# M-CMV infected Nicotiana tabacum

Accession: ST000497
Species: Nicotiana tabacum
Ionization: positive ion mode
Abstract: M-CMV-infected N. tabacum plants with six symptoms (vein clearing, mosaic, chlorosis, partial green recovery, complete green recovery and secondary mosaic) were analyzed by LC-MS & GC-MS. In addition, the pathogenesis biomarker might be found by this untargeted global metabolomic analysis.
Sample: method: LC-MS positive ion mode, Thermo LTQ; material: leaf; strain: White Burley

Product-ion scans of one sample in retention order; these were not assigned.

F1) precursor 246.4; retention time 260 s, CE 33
228.3,1.000
229.3,0.182
105.9,0.158
87.9,0.137
101.9,0.131
202.3,0.047
200.1,0.017
199.2,0.014
214.1,0.013
184.0,0.012

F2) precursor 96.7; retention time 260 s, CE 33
96.9,1.000
68.9,0.006

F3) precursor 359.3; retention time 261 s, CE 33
313.2,1.000
317.2,0.273
314.2,0.122
312.2,0.115
316.2,0.054
318.4,0.035
315.3,0.013
341.2,0.012

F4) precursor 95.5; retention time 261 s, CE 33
95.9,1.000
94.9,0.815

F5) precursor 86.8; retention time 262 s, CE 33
87.0,1.000
58.9,0.005

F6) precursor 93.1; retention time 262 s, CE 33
92.9,1.000
60.9,0.036
78.7,0.016

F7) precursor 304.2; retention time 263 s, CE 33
286.9,1.000
199.0,0.181
285.7,0.068
269.1,0.034
111.1,0.014
272.0,0.013
271.0,0.010

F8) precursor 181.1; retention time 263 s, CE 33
134.0,1.000
163.0,0.618
133.0,0.595
135.0,0.400
149.0,0.062
132.0,0.058
145.1,0.049
162.0,0.048
107.0,0.043
164.1,0.032
94.9,0.029
160.8,0.026
139.0,0.026
121.0,0.025

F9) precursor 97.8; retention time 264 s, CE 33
97.9,1.000
69.0,0.030
54.9,0.025

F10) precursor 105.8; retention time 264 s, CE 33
105.9,1.000
87.9,0.063
59.8,0.024
88.9,0.022
86.9,0.021
72.8,0.013
62.0,0.006

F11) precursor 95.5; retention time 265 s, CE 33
95.9,1.000
94.9,0.611

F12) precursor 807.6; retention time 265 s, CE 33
645.3,1.000
775.4,0.488
613.4,0.393
684.5,0.207
776.5,0.081
522.5,0.061
652.3,0.037
614.4,0.035
492.5,0.026
490.3,0.020
646.2,0.017
448.5,0.013
460.3,0.013
757.5,0.012

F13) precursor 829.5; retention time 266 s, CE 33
797.5,1.000
798.5,0.430
753.5,0.044
676.4,0.034
675.4,0.029
754.5,0.014

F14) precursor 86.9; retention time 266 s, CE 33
86.9,1.000
85.9,0.640

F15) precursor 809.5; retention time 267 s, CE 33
776.5,1.000
775.6,0.336
777.5,0.217
614.5,0.212
646.4,0.181
613.5,0.112
645.5,0.084
685.5,0.058
615.4,0.053
647.4,0.033
653.4,0.031
684.5,0.023
654.5,0.017
652.6,0.015

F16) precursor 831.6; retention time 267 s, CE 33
798.4,1.000
799.5,0.260
797.4,0.177
800.6,0.037
754.5,0.011

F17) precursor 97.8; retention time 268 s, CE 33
97.9,1.000
68.9,0.028
55.0,0.010
94.9,0.010

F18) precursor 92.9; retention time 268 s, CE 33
93.0,1.000
61.0,0.014
74.7,0.013

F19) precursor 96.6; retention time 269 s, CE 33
96.9,1.000
68.9,0.006

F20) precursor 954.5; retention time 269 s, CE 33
792.4,1.000
831.5,0.111
639.6,0.102
793.5,0.083
760.5,0.070
627.4,0.070
922.6,0.060
669.5,0.057
923.7,0.023
774.5,0.017
611.4,0.015
761.6,0.015
830.4,0.015
638.7,0.012

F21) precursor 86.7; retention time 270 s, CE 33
86.9,1.000
59.0,0.007

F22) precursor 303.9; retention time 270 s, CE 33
286.9,1.000
199.1,0.220
285.2,0.171
286.1,0.091
267.3,0.033
271.2,0.029
257.1,0.027
110.9,0.026
245.3,0.017
261.2,0.014
269.4,0.013
268.5,0.013
254.8,0.012
259.1,0.012

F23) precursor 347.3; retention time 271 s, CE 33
330.3,1.000
329.4,0.177
328.4,0.018

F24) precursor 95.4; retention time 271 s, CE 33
95.8,1.000
94.9,0.689

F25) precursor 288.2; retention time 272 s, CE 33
253.0,1.000
270.1,0.286
269.4,0.195
271.1,0.092
199.1,0.081
190.1,0.052
217.1,0.034
259.1,0.032
225.0,0.029
191.1,0.026
243.2,0.026
235.0,0.022
227.2,0.021
255.0,0.021

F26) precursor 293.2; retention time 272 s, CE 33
247.2,1.000
229.2,0.159
219.1,0.144
275.2,0.123
217.1,0.044
257.2,0.035
220.2,0.013
274.3,0.013
211.1,0.012
261.1,0.010

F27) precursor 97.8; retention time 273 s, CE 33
97.9,1.000
68.8,0.030
54.9,0.027

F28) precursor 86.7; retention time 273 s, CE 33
86.9,1.000
85.9,0.911

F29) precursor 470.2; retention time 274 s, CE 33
453.3,1.000

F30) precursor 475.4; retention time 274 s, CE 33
457.4,1.000
431.6,0.298
430.8,0.236
444.0,0.198
347.3,0.172
405.2,0.154
458.5,0.148
456.3,0.111
429.3,0.107
462.4,0.086
438.9,0.085
439.6,0.085
395.1,0.072
442.7,0.072
